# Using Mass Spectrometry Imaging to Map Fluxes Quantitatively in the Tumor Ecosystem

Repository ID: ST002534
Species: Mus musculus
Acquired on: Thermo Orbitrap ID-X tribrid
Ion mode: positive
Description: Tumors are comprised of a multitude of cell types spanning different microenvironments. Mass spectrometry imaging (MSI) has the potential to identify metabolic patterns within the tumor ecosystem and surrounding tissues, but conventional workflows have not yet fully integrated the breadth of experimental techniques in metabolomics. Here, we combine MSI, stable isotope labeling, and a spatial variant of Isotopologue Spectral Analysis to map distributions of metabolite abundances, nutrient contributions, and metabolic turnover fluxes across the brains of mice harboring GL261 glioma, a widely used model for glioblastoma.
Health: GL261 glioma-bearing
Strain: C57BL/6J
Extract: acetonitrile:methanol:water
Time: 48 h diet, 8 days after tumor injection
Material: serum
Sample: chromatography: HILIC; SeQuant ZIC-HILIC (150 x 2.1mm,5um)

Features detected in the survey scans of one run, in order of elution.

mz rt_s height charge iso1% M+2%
89.115 344 8.5e3 - - -
352.197 344 8.5e3 - - -
239.164 344 8.2e3 - - -
158.118 344 7.0e3 - - -
276.930 344 6.9e3 - - -
146.137 344 6.3e3 - - -
140.082 344 6.2e3 - - -
132.066 347 1.1e5 - - -
212.089 347 1.6e4 - - -
246.134 347 1.2e4 - - -
202.035 347 1.0e4 - - -
161.096 347 9.7e3 - - -
127.075 347 9.7e3 - - -
253.180 347 7.0e3 - - -
191.112 347 6.6e3 - - -
117.066 349 5.5e4 - - -
248.095 349 3.6e4 - - -
250.051 349 2.2e4 - - -
392.146 349 1.9e4 - - -
236.938 349 1.8e4 - - -
391.143 349 1.6e4 - - -
391.024 349 1.6e4 - - -
617.180 349 1.5e4 - - -
172.097 349 1.2e4 - - -
173.117 349 1.2e4 - - -
314.915 349 1.1e4 - - -
225.047 349 1.0e4 - - -
336.202 349 9.8e3 - - -
182.118 349 7.9e3 - - -
209.073 351 1.5e5 - - -
194.085 351 1.4e5 1 8 -
176.128 351 9.6e4 - - -
176.971 351 7.0e4 - - -
206.063 351 5.2e4 - - -
207.066 351 2.8e4 - - -
386.068 351 2.3e4 - - -
395.156 351 2.1e4 - - -
203.053 351 1.9e4 - - -
242.284 351 1.4e4 - - -
212.101 351 1.3e4 - - -
310.036 351 1.3e4 - - -
389.136 351 1.2e4 - - -
214.099 351 1.1e4 - - -
243.170 351 1.1e4 - - -
198.953 351 1.0e4 - - -
123.093 351 1.0e4 - - -
393.150 351 1.0e4 - - -
254.948 351 8.9e3 - - -
149.071 351 8.7e3 - - -
184.133 351 8.0e3 - - -
98.071 351 7.7e3 - - -
251.185 351 7.7e3 - - -
191.179 351 6.4e3 - - -
128.107 351 5.9e3 - - -
90.055 353 1.2e5 - - -
134.081 353 4.5e4 - - -
392.167 353 4.3e4 - - -
393.170 353 3.9e4 - - -
313.046 353 3.1e4 - - -
400.132 353 3.0e4 - - -
403.142 353 2.9e4 - - -
208.069 353 2.6e4 - - -
305.081 353 2.2e4 - - -
122.094 353 2.2e4 - - -
205.059 353 2.0e4 - - -
204.056 353 1.8e4 - - -
349.100 353 1.8e4 - - -
307.095 353 1.6e4 - - -
398.125 353 1.5e4 - - -
282.095 353 1.5e4 - - -
397.190 353 1.4e4 - - -
287.050 353 1.3e4 - - -
212.090 353 1.1e4 - - -
304.078 353 1.1e4 - - -
133.059 353 1.0e4 - - -
306.084 353 8.9e3 - - -
201.107 355 1.7e5 - - -
202.111 355 8.5e4 - - -
398.187 355 7.8e4 - - -
200.104 355 7.8e4 - - -
203.114 355 7.7e4 - - -
395.177 355 6.7e4 - - -
198.097 355 6.3e4 - - -
394.173 355 4.0e4 - - -
397.183 355 3.6e4 - - -
396.180 355 3.4e4 - - -
298.956 355 2.1e4 - - -
89.042 355 2.1e4 - - -
391.163 355 1.8e4 - - -
399.129 355 1.7e4 - - -
390.160 355 1.5e4 - - -
389.156 355 1.5e4 - - -
394.180 355 1.4e4 - - -
233.113 355 1.1e4 - - -
133.105 355 8.8e3 - - -
185.103 355 8.4e3 - - -
102.045 357 8.2e3 - - -
315.149 359 4.6e4 - - -
316.153 359 2.8e4 - - -
317.156 359 2.8e4 - - -
314.146 359 2.6e4 - - -
318.159 359 2.3e4 - - -
313.143 359 2.0e4 - - -
879.748 359 1.1e4 - - -
877.848 359 9.4e3 - - -
84.044 361 1.0e5 - - -
252.144 361 5.5e4 - - -
120.069 361 3.1e4 - - -
312.139 361 2.7e4 - - -
120.070 361 2.5e4 - - -
126.016 361 2.0e4 - - -
878.547 361 1.8e4 - - -
311.136 361 1.4e4 - - -
198.043 361 1.3e4 - - -
122.102 361 7.2e3 - - -
620.124 364 8.8e4 - - -
306.149 364 7.0e4 - - -
745.139 364 6.5e4 - - -
312.127 364 4.7e4 - - -
314.134 364 4.5e4 - - -
370.095 364 3.9e4 - - -
121.063 364 3.4e4 - - -
98.060 364 3.3e4 - - -
303.139 364 2.6e4 - - -
304.142 364 2.1e4 - - -
252.073 364 1.5e4 - - -
305.146 364 1.4e4 - - -
301.132 364 1.4e4 - - -
877.243 364 1.1e4 - - -
300.129 364 1.0e4 - - -
148.004 366 1.7e5 - - -
174.087 366 1.4e5 - - -
127.021 366 1.0e5 - - -
626.081 366 9.0e4 1 27 -
311.124 366 7.7e4 - - -
313.130 366 5.3e4 - - -
127.019 366 4.1e4 - - -
351.158 366 3.5e4 - - -
751.095 366 3.0e4 - - -
102.057 366 2.7e4 - - -
315.137 366 2.4e4 - - -
518.093 366 2.3e4 - - -
254.079 366 1.5e4 - - -
385.211 366 1.4e4 - - -
188.103 368 1.0e5 - - -
175.091 368 6.8e4 - - -
273.018 368 1.6e4 - - -
877.446 368 1.4e4 2 116 -
774.080 368 1.3e4 - - -
301.986 368 1.2e4 - - -
200.237 368 1.0e4 - - -
532.384 368 8.5e3 - - -
312.104 372 1.8e5 - - -
219.098 372 1.7e5 - - -
225.118 372 1.5e5 - - -
393.831 372 1.5e5 2 32 -
116.143 372 1.4e5 - - -
98.984 372 1.4e5 - - -
114.055 372 1.2e5 - - -
220.101 372 1.2e5 - - -
294.095 372 1.1e5 - - -
313.108 372 1.1e5 - - -
202.111 372 1.0e5 - - -
199.101 372 1.0e5 - - -
339.098 372 1.0e5 - - -
453.344 372 1.0e5 - - -
200.104 372 9.7e4 - - -
209.073 372 9.4e4 - - -
135.076 372 9.2e4 - - -
398.187 372 8.7e4 - - -
203.114 372 8.3e4 - - -
143.049 372 8.1e4 - - -
226.121 372 8.0e4 - - -
250.119 372 7.7e4 - - -
198.097 372 7.5e4 - - -
126.025 372 7.4e4 - - -
336.087 372 7.2e4 - - -
878.244 372 7.2e4 - - -
452.179 372 7.2e4 - - -
250.150 372 6.6e4 - - -
345.078 372 6.5e4 - - -
395.176 372 5.8e4 - - -
180.102 372 5.7e4 - - -
125.000 372 5.5e4 - - -
304.300 372 5.2e4 - - -
174.128 372 5.1e4 - - -
326.108 372 4.8e4 - - -
392.147 372 4.7e4 - - -
125.107 372 4.7e4 - - -
125.096 372 4.4e4 - - -
879.147 372 4.0e4 - - -
102.129 372 3.6e4 - - -
163.133 372 3.6e4 - - -
396.180 372 3.4e4 - - -
877.651 372 3.4e4 1 79 -
112.087 372 3.2e4 - - -
291.085 372 3.0e4 - - -
281.095 372 3.0e4 - - -
878.843 372 2.9e4 - - -
226.180 372 2.8e4 - - -
90.056 374 1.6e5 - - -
258.119 374 1.1e5 - - -
280.092 374 7.7e4 - - -
283.102 374 7.4e4 - - -
273.128 374 7.0e4 - - -
274.132 374 6.6e4 - - -
222.144 374 4.9e4 - - -
127.033 374 3.5e4 - - -
876.944 374 3.3e4 - - -
183.097 374 2.1e4 - - -
876.747 374 1.9e4 - - -
279.148 376 1.3e5 - - -
276.138 376 1.2e5 - - -
277.142 376 6.2e4 - - -
72.055 376 3.7e4 - - -
85.048 378 1.5e5 - - -
132.069 378 9.4e4 - - -
136.084 378 2.9e4 - - -
115.050 380 1.6e5 1 13 -
263.146 380 4.6e4 - - -
252.078 380 2.5e4 - - -
235.025 380 2.3e4 - - -
124.103 380 1.9e4 - - -
877.042 380 1.6e4 1 88 -
153.077 382 1.6e5 - - -
132.071 382 1.4e5 - - -
105.065 382 4.2e4 - - -
132.169 382 2.8e4 - - -
135.067 384 1.6e5 - - -
110.027 384 1.6e5 - - -
129.066 384 1.5e5 - - -
83.060 384 1.4e5 - - -
175.071 384 9.6e4 - - -
92.017 384 2.1e4 - - -
217.129 388 1.5e5 - - -
191.122 388 1.1e5 - - -
147.081 388 8.3e4 - - -
147.072 388 7.8e4 - - -
218.133 388 7.0e4 - - -
249.108 388 5.2e4 - - -
194.050 388 3.9e4 - - -
133.064 388 3.3e4 - - -
241.155 388 2.8e4 - - -
269.247 388 2.5e4 - - -
338.342 388 2.5e4 - - -
162.009 388 2.5e4 - - -
186.036 388 2.3e4 - - -
154.123 388 2.2e4 - - -
185.032 388 2.2e4 - - -
159.113 388 2.1e4 - - -
165.091 388 1.9e4 - - -
454.347 388 1.8e4 - - -
228.232 388 1.8e4 - - -
134.071 388 1.7e4 - - -
279.093 388 1.6e4 - - -
105.084 391 1.6e5 - - -
173.410 391 1.5e5 - - -
299.166 391 1.4e5 - - -
104.062 391 1.4e5 - - -
114.091 391 1.3e5 - - -
222.149 391 1.2e5 - - -
80.045 391 1.2e5 - - -
162.128 391 1.2e5 - - -
160.108 391 1.1e5 - - -
194.085 391 1.1e5 - - -
113.107 391 1.1e5 - - -
189.123 391 1.0e5 - - -
174.075 391 1.0e5 - - -
320.144 391 1.0e5 1 35 -
300.169 391 9.5e4 - - -
103.955 391 9.4e4 - - -
103.058 391 9.2e4 - - -
191.040 391 9.0e4 - - -
146.092 391 9.0e4 - - -
318.137 391 8.9e4 - - -
173.072 391 8.5e4 - - -
91.054 391 8.4e4 - - -
332.331 391 8.2e4 - - -
282.279 391 8.1e4 - - -
158.096 391 8.1e4 - - -
250.119 391 7.7e4 - - -
878.144 391 7.6e4 - - -
372.319 391 6.8e4 - - -
317.134 391 6.7e4 - - -
152.032 391 6.7e4 - - -
97.065 391 6.5e4 - - -
239.139 391 6.4e4 - - -
198.149 391 6.4e4 - - -
279.101 391 6.2e4 - - -
315.128 391 6.1e4 - - -
139.095 391 5.9e4 - - -
105.954 391 5.9e4 - - -
111.080 391 5.8e4 - - -
415.211 391 5.8e4 - - -
301.172 391 5.5e4 - - -
107.060 391 5.4e4 - - -
105.070 391 5.4e4 - - -
180.102 391 5.3e4 - - -
228.196 391 5.3e4 - - -
137.096 391 5.2e4 - - -
199.181 391 5.1e4 - - -
121.089 391 5.0e4 - - -
81.053 391 4.9e4 - - -
109.101 391 4.8e4 - - -
225.054 391 4.7e4 - - -
228.064 391 4.7e4 - - -
141.091 391 4.7e4 - - -
368.425 391 4.6e4 - - -
106.068 391 4.6e4 - - -
192.044 391 4.6e4 - - -
161.107 391 4.5e4 - - -
183.102 391 4.4e4 - - -
319.141 391 4.3e4 - - -
204.123 391 4.2e4 - - -
153.054 391 4.1e4 - - -
164.107 391 4.0e4 - - -
137.071 391 3.9e4 - - -
154.058 391 3.8e4 - - -
214.180 391 3.8e4 - - -
154.098 391 3.8e4 - - -
75.055 391 3.8e4 - - -
88.039 391 3.7e4 - - -
101.060 391 3.7e4 - - -
111.044 391 3.7e4 - - -
127.087 391 3.7e4 - - -
284.295 391 3.5e4 - - -
360.362 391 3.5e4 - - -
237.911 391 3.5e4 - - -
227.060 391 3.4e4 - - -
157.134 391 3.4e4 - - -
127.050 391 3.2e4 - - -
99.055 391 3.1e4 - - -
214.144 391 3.0e4 - - -
215.176 391 3.0e4 - - -
130.047 393 1.7e5 - - -
294.149 393 1.6e5 - - -
149.080 393 1.1e5 - - -
149.077 393 1.0e5 - - -
150.080 393 1.0e5 - - -
150.083 393 9.7e4 - - -
173.408 393 8.8e4 - - -
81.048 393 8.0e4 - - -
131.047 393 8.0e4 - - -
98.060 393 7.3e4 - - -
151.084 393 7.2e4 - - -
82.065 393 6.7e4 - - -
100.112 393 6.3e4 - - -
166.097 393 5.8e4 - - -
134.045 393 5.4e4 - - -
139.075 393 5.2e4 - - -
95.086 393 4.9e4 - - -
131.057 393 4.6e4 - - -
174.128 393 4.5e4 - - -
115.123 393 4.2e4 - - -
166.123 393 4.2e4 - - -
137.074 393 3.8e4 - - -
112.039 393 3.8e4 - - -
287.136 393 3.6e4 - - -
120.081 393 3.6e4 - - -
290.269 393 3.5e4 - - -
155.107 393 3.5e4 - - -
146.154 393 3.5e4 - - -
82.056 393 3.5e4 - - -
99.044 393 3.4e4 - - -
154.038 393 3.2e4 - - -
316.131 393 3.1e4 - - -
251.070 393 2.9e4 - - -
473.264 393 2.8e4 - - -
153.094 393 2.8e4 - - -
147.113 393 2.7e4 - - -
228.179 393 2.7e4 - - -
153.091 393 2.6e4 - - -
171.076 393 2.6e4 - - -
166.107 393 2.6e4 - - -
213.148 393 2.5e4 - - -
163.075 393 2.3e4 - - -
152.051 393 2.2e4 - - -
158.190 393 2.2e4 - - -
154.086 393 2.0e4 - - -
444.332 393 1.9e4 - - -
156.138 393 1.9e4 - - -
209.117 393 1.9e4 - - -
136.068 393 1.9e4 - - -
145.979 393 1.8e4 - - -
182.190 393 1.8e4 - - -
149.096 393 1.7e4 - - -
186.113 393 1.6e4 - - -
130.053 395 1.0e5 - - -
116.034 395 5.4e4 - - -
168.077 397 1.3e4 - - -
117.066 397 1.1e4 - - -
150.055 397 1.1e4 - - -
172.170 397 1.0e4 - - -
155.043 399 7.1e4 - - -
177.025 399 6.6e4 - - -
262.051 399 6.2e4 - - -
84.081 399 5.5e4 - - -
173.092 399 5.2e4 - - -
193.047 399 5.0e4 - - -
242.223 399 3.2e4 - - -
